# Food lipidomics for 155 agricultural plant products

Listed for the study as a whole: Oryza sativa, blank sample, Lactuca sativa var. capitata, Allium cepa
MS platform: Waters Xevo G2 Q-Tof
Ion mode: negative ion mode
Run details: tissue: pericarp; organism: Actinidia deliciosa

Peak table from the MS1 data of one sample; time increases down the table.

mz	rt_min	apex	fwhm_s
485.290	4.29	2.8e2	2
916.589	4.29	1.7e2	2
124.047	4.30	1.3e2	3
142.880	4.30	2.3e2	2
955.581	4.30	2.5e2	3
411.382	4.30	2.2e2	1
101.932	4.30	2.1e2	2
694.454	4.31	4.2e2	8
322.707	4.31	2.6e2	2
1077.608	4.31	2.3e2	3
815.558	4.31	5.2e2	1
672.464	4.31	4.6e2	4
792.527	4.31	3.9e2	4
505.431	4.31	3.6e2	2
639.460	4.31	3.1e2	2
794.531	4.31	3.0e2	4
474.373	4.31	2.3e2	2
144.923	4.31	2.2e2	2
134.036	4.31	2.2e2	4
451.413	4.31	1.7e2	2
968.504	4.31	1.7e2	2
980.617	4.32	5.4e2	3
847.572	4.32	3.2e2	2
640.475	4.32	1.8e2	2
692.441	4.32	3.5e2	2
954.594	4.33	2.6e2	2
943.544	4.33	2.2e2	2
148.051	4.33	2.1e2	3
130.042	4.33	1.1e2	8
699.495	4.33	4.8e2	1
611.492	4.33	2.7e2	3
658.488	4.33	1.6e2	2
1077.590	4.33	3.2e2	3
824.536	4.33	2.8e2	3
543.444	4.33	2.3e2	4
159.975	4.33	1.3e2	3
866.583	4.33	1.2e2	3
1525.097	4.34	5.5e2	5
798.483	4.34	1.2e2	3
743.537	4.35	2.5e2	7
